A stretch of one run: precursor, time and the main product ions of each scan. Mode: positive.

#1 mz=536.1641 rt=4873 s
Mz=149.0447 | I=58; Mz=167.0552 | I=12; Mz=221.0840 | I=12; Mz=223.0631 | I=11; Mz=281.0510 | I=84; Mz=299.0616 | I=100; Mz=341.0178 | I=11; Mz=344.9760 | I=25; Mz=359.0285 | I=16; Mz=415.0363 | I=47

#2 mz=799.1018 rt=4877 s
Mz=91.0113 | I=6; Mz=100.1123 | I=21; Mz=130.9005 | I=7; Mz=146.9817 | I=9; Mz=184.0728 | I=100; Mz=185.0770 | I=8; Mz=314.9268 | I=12; Mz=358.1514 | I=7; Mz=429.0651 | I=41; Mz=739.5576 | I=13

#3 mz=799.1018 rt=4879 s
Mz=184.0685 | I=25; Mz=429.1045 | I=17; Mz=738.8947 | I=14; Mz=739.7015 | I=70; Mz=740.7239 | I=35; Mz=755.6133 | I=24; Mz=756.6194 | I=18; Mz=763.6848 | I=22; Mz=780.8357 | I=70; Mz=781.8054 | I=100

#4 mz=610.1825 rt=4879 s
Mz=149.0447 | I=21; Mz=221.0840 | I=31; Mz=239.0947 | I=13; Mz=281.0510 | I=15; Mz=283.2627 | I=10; Mz=285.0094 | I=39; Mz=299.0614 | I=22; Mz=355.0695 | I=100; Mz=400.9845 | I=14; Mz=415.0360 | I=8

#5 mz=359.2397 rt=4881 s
Mz=211.0933 | I=12; Mz=255.2227 | I=14; Mz=271.1803 | I=15; Mz=285.2912 | I=11; Mz=299.3035 | I=24; Mz=301.1584 | I=20; Mz=313.2667 | I=20; Mz=317.0417 | I=18; Mz=341.3748 | I=100; Mz=342.3235 | I=29

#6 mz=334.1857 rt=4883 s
Mz=97.1008 | I=28; Mz=101.0659 | I=32; Mz=113.0290 | I=37; Mz=115.1010 | I=29; Mz=167.0965 | I=21; Mz=169.0283 | I=28; Mz=171.0837 | I=37; Mz=274.2151 | I=28; Mz=316.1974 | I=63; Mz=317.1867 | I=100

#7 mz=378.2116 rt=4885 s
Mz=97.0832 | I=15; Mz=99.0702 | I=17; Mz=100.1223 | I=15; Mz=113.1129 | I=14; Mz=115.0878 | I=22; Mz=248.2425 | I=20; Mz=318.2398 | I=26; Mz=333.2470 | I=14; Mz=360.2221 | I=100; Mz=361.2615 | I=66

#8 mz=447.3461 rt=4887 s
Mz=99.0913 | I=14; Mz=141.0632 | I=66; Mz=148.9765 | I=6; Mz=166.9921 | I=1; Mz=286.9610 | I=1; Mz=289.0424 | I=100; Mz=289.8569 | I=1; Mz=307.1241 | I=26; Mz=429.1430 | I=1; Mz=431.2288 | I=1

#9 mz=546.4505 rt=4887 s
Mz=446.7894 | I=11; Mz=447.4388 | I=100; Mz=458.2917 | I=2; Mz=459.5402 | I=2; Mz=486.4479 | I=5; Mz=502.8422 | I=2; Mz=504.5729 | I=3; Mz=527.6946 | I=3; Mz=528.5324 | I=12; Mz=529.4910 | I=23

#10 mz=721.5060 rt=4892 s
Mz=100.1123 | I=9; Mz=128.9579 | I=4; Mz=184.0732 | I=100; Mz=185.0769 | I=13; Mz=279.8125 | I=5; Mz=302.0939 | I=6; Mz=326.6698 | I=4; Mz=445.2178 | I=4; Mz=514.5004 | I=4; Mz=521.4283 | I=4

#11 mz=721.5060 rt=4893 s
Mz=184.0371 | I=19; Mz=559.5029 | I=15; Mz=591.3517 | I=20; Mz=623.3354 | I=13; Mz=633.4808 | I=15; Mz=647.4310 | I=25; Mz=661.4100 | I=66; Mz=663.4919 | I=15; Mz=702.9818 | I=13; Mz=703.5974 | I=100

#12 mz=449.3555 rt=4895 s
Mz=99.0653 | I=18; Mz=141.0560 | I=72; Mz=142.1597 | I=58; Mz=288.9842 | I=35; Mz=290.1209 | I=95; Mz=291.1214 | I=100; Mz=308.0966 | I=28; Mz=309.0775 | I=31; Mz=389.3057 | I=15; Mz=431.3271 | I=82

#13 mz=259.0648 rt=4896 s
Mz=149.1421 | I=17; Mz=185.1786 | I=10; Mz=189.2109 | I=11; Mz=199.1127 | I=42; Mz=213.2006 | I=14; Mz=214.0312 | I=12; Mz=217.0583 | I=63; Mz=231.2726 | I=14; Mz=241.1947 | I=100; Mz=242.1207 | I=26

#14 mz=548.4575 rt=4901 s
Mz=417.3865 | I=15; Mz=448.3398 | I=19; Mz=449.4044 | I=46; Mz=475.3983 | I=21; Mz=488.3723 | I=30; Mz=489.4513 | I=22; Mz=512.3079 | I=17; Mz=529.7943 | I=19; Mz=530.4797 | I=100; Mz=531.3564 | I=54

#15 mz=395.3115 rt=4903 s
Mz=123.1121 | I=18; Mz=151.1113 | I=13; Mz=193.2102 | I=14; Mz=233.1638 | I=13; Mz=335.1833 | I=31; Mz=337.2536 | I=12; Mz=349.3112 | I=13; Mz=359.3288 | I=33; Mz=377.2639 | I=100; Mz=378.3128 | I=22

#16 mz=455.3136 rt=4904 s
Mz=208.9952 | I=3; Mz=315.1511 | I=3; Mz=325.1844 | I=4; Mz=329.2764 | I=3; Mz=367.2972 | I=3; Mz=395.1794 | I=5; Mz=397.2511 | I=4; Mz=437.3506 | I=18; Mz=438.3605 | I=8; Mz=455.3204 | I=100

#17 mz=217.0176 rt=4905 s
Mz=147.1578 | I=15; Mz=155.0109 | I=22; Mz=157.0599 | I=100; Mz=157.9571 | I=18; Mz=173.0976 | I=53; Mz=176.0124 | I=29; Mz=185.0755 | I=12; Mz=189.2332 | I=14; Mz=199.1335 | I=79; Mz=199.9701 | I=15

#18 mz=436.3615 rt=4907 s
Mz=100.0830 | I=72; Mz=322.9159 | I=7; Mz=324.0848 | I=4; Mz=324.9731 | I=8; Mz=376.2751 | I=5; Mz=391.2338 | I=100; Mz=401.3759 | I=5; Mz=417.4846 | I=5; Mz=418.3302 | I=28; Mz=419.3324 | I=17

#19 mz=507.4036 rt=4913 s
Mz=419.3503 | I=10; Mz=447.3378 | I=29; Mz=448.2995 | I=9; Mz=449.2563 | I=9; Mz=450.1440 | I=27; Mz=461.4156 | I=18; Mz=462.4668 | I=83; Mz=471.4668 | I=8; Mz=489.5006 | I=100; Mz=490.3796 | I=19

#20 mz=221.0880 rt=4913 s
Mz=102.9525 | I=2; Mz=104.9681 | I=5; Mz=116.9682 | I=3; Mz=118.9838 | I=48; Mz=132.9994 | I=3; Mz=136.9944 | I=1; Mz=160.9267 | I=2; Mz=161.0306 | I=37; Mz=179.0413 | I=11; Mz=221.0879 | I=100

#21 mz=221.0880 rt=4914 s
Mz=123.0784 | I=9; Mz=135.0567 | I=9; Mz=161.0587 | I=54; Mz=163.1018 | I=24; Mz=165.1996 | I=9; Mz=175.2010 | I=25; Mz=177.1677 | I=11; Mz=193.1795 | I=22; Mz=203.1899 | I=100; Mz=204.1374 | I=11

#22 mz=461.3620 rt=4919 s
Mz=100.1121 | I=11; Mz=123.0420 | I=3; Mz=149.0231 | I=100; Mz=183.0621 | I=3; Mz=255.1203 | I=6; Mz=269.1357 | I=3; Mz=313.1647 | I=4; Mz=329.1609 | I=3; Mz=387.1712 | I=10; Mz=389.2482 | I=4

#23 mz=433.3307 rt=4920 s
Mz=127.0735 | I=66; Mz=141.0479 | I=69; Mz=148.9718 | I=18; Mz=275.1752 | I=100; Mz=289.0808 | I=96; Mz=293.1840 | I=32; Mz=307.1453 | I=21; Mz=320.9141 | I=54; Mz=322.9211 | I=42; Mz=415.3229 | I=24

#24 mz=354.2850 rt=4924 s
Mz=103.0385 | I=100; Mz=175.0304 | I=73; Mz=294.2092 | I=1; Mz=336.4001 | I=7; Mz=337.1965 | I=31

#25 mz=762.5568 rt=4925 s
Mz=100.1122 | I=100; Mz=124.9998 | I=1; Mz=184.0732 | I=70; Mz=185.0771 | I=3; Mz=186.0775 | I=1; Mz=495.2659 | I=8; Mz=551.3281 | I=15; Mz=607.3915 | I=10; Mz=663.4532 | I=3

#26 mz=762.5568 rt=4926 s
Mz=184.0021 | I=19; Mz=185.0292 | I=2; Mz=577.5758 | I=2; Mz=607.4601 | I=12; Mz=663.4720 | I=100; Mz=664.4958 | I=4; Mz=702.6293 | I=3; Mz=743.9409 | I=1; Mz=744.6775 | I=7; Mz=745.6526 | I=3

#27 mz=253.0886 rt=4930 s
Mz=100.1122 | I=8; Mz=108.9266 | I=71; Mz=109.1011 | I=5; Mz=116.9681 | I=8; Mz=126.9371 | I=14; Mz=132.9629 | I=22; Mz=150.9735 | I=5; Mz=168.9839 | I=100; Mz=195.0359 | I=8; Mz=211.0308 | I=19

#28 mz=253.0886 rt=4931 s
Mz=123.1306 | I=4; Mz=168.9968 | I=8; Mz=193.1210 | I=18; Mz=194.9467 | I=20; Mz=207.2049 | I=10; Mz=210.2195 | I=4; Mz=211.0289 | I=100; Mz=217.1921 | I=14; Mz=235.1182 | I=56; Mz=236.1350 | I=5

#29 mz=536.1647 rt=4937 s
Mz=149.0449 | I=59; Mz=167.0554 | I=12; Mz=221.0843 | I=12; Mz=223.0633 | I=10; Mz=281.0513 | I=83; Mz=299.0620 | I=100; Mz=341.0181 | I=11; Mz=344.9765 | I=26; Mz=359.0288 | I=14; Mz=415.0370 | I=44

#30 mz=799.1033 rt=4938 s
Mz=100.1123 | I=21; Mz=181.0837 | I=7; Mz=184.0732 | I=100; Mz=314.9255 | I=13; Mz=428.0686 | I=11; Mz=429.0646 | I=48; Mz=485.3745 | I=8; Mz=631.2424 | I=7; Mz=739.5582 | I=8; Mz=755.4949 | I=7

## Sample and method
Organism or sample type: Mus musculus
Acquired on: LTQ Orbitrap Velos Pro
Material: lung
Time: 1 days
Method: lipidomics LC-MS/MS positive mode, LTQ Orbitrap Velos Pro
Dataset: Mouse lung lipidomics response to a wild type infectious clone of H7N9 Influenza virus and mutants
